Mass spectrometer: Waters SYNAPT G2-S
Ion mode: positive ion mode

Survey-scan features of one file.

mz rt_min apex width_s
614.648 12.72 6.1e2 23
555.950 12.72 4.7e2 40
359.204 12.72 3.9e2 101
280.096 12.72 3.6e2 97
305.156 12.72 3.5e2 41
368.425 12.72 3.3e2 32
793.467 12.72 2.6e2 25
551.318 12.80 1.7e3 28
830.411 12.80 1.4e3 20
541.967 12.80 1.3e3 20
536.643 12.80 1.3e3 23
521.968 12.80 1.2e3 20
570.621 12.80 1.1e3 25
527.292 12.80 1.1e3 20
575.944 12.80 9.9e2 25
109.076 12.80 8.9e2 60
822.424 12.80 8.7e2 20
556.281 12.80 8.5e2 23
585.632 12.80 8.3e2 28
111.092 12.80 7.9e2 140
749.441 12.80 7.5e2 28
600.668 12.80 7.5e2 41
547.292 12.80 7.4e2 32
534.989 12.80 7.3e2 23
838.401 12.80 6.5e2 25
779.445 12.80 6.5e2 20
771.955 12.80 6.1e2 16
575.953 12.80 5.9e2 28
541.272 12.80 5.6e2 56
377.119 12.80 5.5e2 104
566.932 12.80 5.3e2 20
236.166 12.80 5.2e2 37
593.689 12.80 5.1e2 36
801.459 12.80 4.3e2 25
193.132 12.80 3.8e2 72
329.191 12.80 3.6e2 84
554.993 12.80 3.0e2 28
551.323 12.86 1.3e3 37
808.401 12.86 1.3e3 36
561.271 12.86 1.2e3 25
727.429 12.86 8.5e2 33
581.603 12.86 8.0e2 28
800.410 12.86 7.8e2 20
537.312 12.86 6.3e2 43
549.667 12.86 6.1e2 28
844.440 12.86 5.7e2 16
507.293 12.86 5.7e2 21
816.886 12.86 5.1e2 33
512.951 12.86 4.2e2 16
786.388 12.94 1.3e3 33
713.406 12.94 1.1e3 25
691.393 12.94 1.1e3 28
735.420 12.94 9.3e2 23
705.419 12.94 8.7e2 40
661.392 12.94 8.3e2 28
546.930 12.94 7.1e2 33
749.448 12.94 6.7e2 28
144.081 12.94 6.6e2 93
750.344 12.94 5.7e2 25
139.123 12.94 4.9e2 245
236.169 12.94 4.0e2 73
227.126 12.94 3.4e2 137
772.867 12.94 3.2e2 16
764.374 13.00 1.5e3 32
125.107 13.00 1.4e3 208
778.400 13.00 1.2e3 32
756.389 13.00 1.2e3 32
720.349 13.00 1.1e3 23
683.405 13.00 9.7e2 33
772.361 13.00 8.4e2 20
680.926 13.00 6.6e2 23
150.128 13.00 5.2e2 237
756.896 13.00 4.1e2 28
164.106 13.00 3.4e2 56
402.356 13.00 3.3e2 48
151.098 13.00 3.1e2 52
742.361 13.08 1.2e3 33
712.361 13.08 1.0e3 25
698.334 13.08 8.7e2 25
669.379 13.08 8.3e2 20
647.365 13.08 7.5e2 37
107.967 13.08 4.3e2 73
585.300 13.08 3.7e2 24
734.375 13.14 1.3e3 25
261.131 13.14 1.2e3 76
690.350 13.14 1.1e3 12
668.334 13.14 1.1e3 12
676.321 13.14 1.1e3 15
625.854 13.14 7.7e2 20
355.284 13.14 7.2e2 84
617.366 13.14 7.1e2 15
639.377 13.14 6.3e2 56
573.844 13.14 6.3e2 28
595.351 13.14 5.8e2 28
107.060 13.14 5.7e2 25
370.867 13.14 5.6e2 24
603.337 13.14 5.5e2 28
588.269 13.14 5.4e2 20
728.335 13.14 4.6e2 23
157.084 13.14 4.0e2 80
139.087 13.14 3.8e2 200
232.897 13.19 2.2e3 69
483.177 13.19 2.2e3 20
165.114 13.19 1.6e3 25
148.087 13.19 1.3e3 109
216.922 13.19 1.2e3 37
399.177 13.19 9.6e2 24
504.844 13.19 8.2e2 15
546.821 13.19 7.5e2 28
588.805 13.19 7.0e2 65
463.275 13.19 6.1e2 20
384.845 13.19 6.0e2 76
379.914 13.19 6.0e2 28
835.751 13.19 5.8e2 25
520.818 13.19 5.4e2 24
373.220 13.19 5.4e2 40
395.888 13.19 5.3e2 32
178.122 13.19 5.2e2 72
507.299 13.19 4.8e2 20
292.074 13.19 4.5e2 20
817.664 13.19 4.1e2 132
422.881 13.19 3.9e2 15
705.504 13.19 3.8e2 28
327.902 13.19 3.7e2 20
241.177 13.19 3.0e2 28
368.871 13.27 1.6e3 20
274.873 13.27 1.6e3 15
146.981 13.27 1.6e3 24
326.886 13.27 1.6e3 15
478.834 13.27 1.5e3 12
436.858 13.27 1.5e3 15
682.796 13.27 1.3e3 12
614.808 13.27 1.2e3 20
792.769 13.27 1.1e3 12
640.818 13.27 1.1e3 15
290.074 13.27 9.7e2 12
656.792 13.27 8.8e2 24
260.897 13.27 8.6e2 15
438.855 13.27 8.3e2 15
123.941 13.27 7.6e2 28
250.868 13.27 7.4e2 15
124.923 13.27 7.0e2 12
234.893 13.27 6.9e2 100
249.049 13.27 6.2e2 20
136.087 13.27 5.2e2 156
488.871 13.27 5.0e2 15
275.890 13.27 4.8e2 40
492.231 13.27 4.2e2 20
385.292 13.27 3.6e2 20
199.094 13.27 3.0e2 37
371.162 13.33 1.1e3 17
156.890 13.47 2.1e3 12
122.964 13.47 2.0e3 15
109.969 13.47 1.8e3 15
133.063 13.47 1.3e3 16
154.967 13.47 7.4e2 12
127.957 13.47 4.9e2 23
108.962 13.55 1.8e3 20
241.884 13.55 1.8e3 15
225.911 13.55 1.1e3 16
160.965 13.55 5.5e2 20
109.959 13.55 4.4e2 23
202.895 13.55 3.0e2 32
230.890 13.61 1.6e3 28
111.968 13.61 1.2e3 32
127.980 13.61 4.2e2 36
347.815 13.61 4.1e2 23
201.887 13.67 1.5e3 43
279.864 13.67 1.1e3 47
392.814 13.67 7.7e2 28
114.964 13.67 6.8e2 23
115.979 13.67 6.5e2 23
331.846 13.67 1.8e2 47
307.860 13.74 1.4e3 59
101.940 13.74 1.4e3 44
247.892 13.74 1.3e3 39
135.992 13.74 8.6e2 43
246.862 13.74 7.6e2 39
222.958 13.74 6.9e2 44
139.964 13.74 5.6e2 36
396.791 13.74 4.6e2 52
192.922 13.74 4.3e2 32
280.867 13.74 4.1e2 16
224.906 13.74 4.1e2 16
408.785 13.74 3.9e2 16
325.868 13.74 3.7e2 52
293.855 13.74 3.4e2 32
246.894 13.74 3.3e2 44
176.935 13.74 2.8e2 20
171.420 13.74 2.6e2 24
162.937 13.74 2.6e2 39
308.859 13.74 2.5e2 44
262.857 13.80 2.3e3 44
131.951 13.80 1.9e3 47
124.956 13.80 1.2e3 39
193.917 13.80 1.1e3 47
145.930 13.80 1.1e3 35
234.862 13.80 1.1e3 28
303.883 13.80 1.0e3 24
411.756 13.80 9.7e2 28
